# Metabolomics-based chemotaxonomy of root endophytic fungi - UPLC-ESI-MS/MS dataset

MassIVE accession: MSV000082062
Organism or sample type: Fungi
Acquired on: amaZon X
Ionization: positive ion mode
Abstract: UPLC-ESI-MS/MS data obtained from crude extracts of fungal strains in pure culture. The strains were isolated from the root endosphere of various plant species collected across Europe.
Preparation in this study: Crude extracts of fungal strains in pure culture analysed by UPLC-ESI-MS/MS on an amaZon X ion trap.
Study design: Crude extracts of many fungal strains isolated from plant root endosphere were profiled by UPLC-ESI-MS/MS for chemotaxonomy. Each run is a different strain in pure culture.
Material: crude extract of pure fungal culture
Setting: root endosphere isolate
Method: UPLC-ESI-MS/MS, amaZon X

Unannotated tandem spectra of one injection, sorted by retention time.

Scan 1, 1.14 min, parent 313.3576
132.1321/41
150.0556/26
151.0901/28
165.0529/24
172.0604/42
173.1338/47
182.8967/30
216.9527/27
229.2055/26
243.1140/26
252.1583/25
252.9557/36
255.1844/37
256.9323/34
257.1733/100
276.9894/24
283.7739/49
293.8019/29
294.9191/56
295.1500/91
296.2916/88
297.1534/82

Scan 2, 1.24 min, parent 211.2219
115.0747/39
136.1458/11
145.9277/19
155.0219/17
161.0843/23
165.8966/17
167.9905/48
173.2095/80
175.0359/47
178.9861/15
181.1465/99
183.1458/29
191.0210/91
191.9582/100
192.9893/27
193.2369/38
195.0215/34
203.8969/66

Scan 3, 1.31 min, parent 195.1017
131.0533/20
162.0490/9
172.9591/38
174.9729/100
177.0216/50

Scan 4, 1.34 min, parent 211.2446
103.1090/30
109.1152/46
111.0159/10
125.0529/19
134.1468/37
146.0842/25
147.0530/18
148.9911/30
151.1170/34
152.9277/18
154.9279/40
163.1458/7
165.0217/8
168.9278/10
173.0832/6
175.1207/50
179.0574/42
181.0648/23
191.1526/60
191.9545/100
193.0971/59
193.7712/13

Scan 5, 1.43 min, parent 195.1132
117.9884/18
126.8969/34
135.0839/32
147.1151/26
150.0500/4
151.9541/6
163.0218/63
165.9280/32
169.8657/68
174.9294/15
175.1416/88
176.0532/45
177.0556/100
192.8929/29

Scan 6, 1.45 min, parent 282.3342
109.1466/12
111.0609/15
123.1093/7
135.1441/24
149.1253/15
151.1204/13
163.1752/24
165.1152/7
177.2223/10
181.0823/7
191.1854/7
192.0816/6
195.2386/7
212.2302/8
226.0893/20
237.0128/11
245.2130/12
247.2256/100
248.2353/10
263.2139/16
265.2023/92
266.2313/16

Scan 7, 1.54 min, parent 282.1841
109.0956/10
111.1497/8
125.0569/9
149.1579/19
163.1623/7
165.0908/7
167.1194/8
184.1732/6
191.1947/11
198.2270/7
203.1159/6
221.1635/8
226.0161/16
226.2101/11
236.9955/16
245.2260/15
247.2036/100
248.1924/16
263.2006/27
264.1485/9
265.2172/72
266.2813/9

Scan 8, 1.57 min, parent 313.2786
107.1076/26
165.1779/36
172.0981/36
191.0334/43
199.1158/25
213.1100/25
219.2245/45
225.8697/31
228.0536/46
251.9639/30
252.9920/24
253.9593/29
257.1726/100
267.1313/26
269.8467/27
270.0997/28
292.9609/30
294.3546/24
295.1064/91
295.7408/24
296.3372/46
297.1356/93

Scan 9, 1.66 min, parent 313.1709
109.1036/91
135.0760/70
149.1002/46
165.1297/37
187.1845/37
208.8344/29
221.1756/34
227.1412/41
237.1330/100
237.8975/35
240.2407/50
243.2086/38
249.1548/38
253.1435/89
257.1713/64
267.2716/65
277.1248/38
279.1468/31
293.0795/71
295.1814/72
296.2442/33
297.1265/64

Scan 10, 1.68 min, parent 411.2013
138.8371/13
149.0576/14
162.0548/19
190.0226/48
191.1414/13
217.2637/21
259.2210/12
283.1428/100
284.1427/17
285.2162/9
288.8475/10
289.1148/19
299.2707/13
310.1273/13
312.0861/9
329.2736/11
339.1386/9
377.3094/30
383.1979/9
393.1840/26
394.7493/9
409.1873/10

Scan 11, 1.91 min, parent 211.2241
125.0921/48
149.0310/9
149.1815/9
151.1323/20
152.9239/9
163.1781/15
173.0821/15
174.9907/17
177.0844/36
180.9601/64
191.1940/50
191.9765/47
193.0084/100
194.0217/38

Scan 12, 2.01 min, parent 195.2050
109.0839/37
117.9594/19
118.1588/7
139.0535/72
149.9597/32
151.9236/6
165.8331/13
175.0405/100
175.9491/69
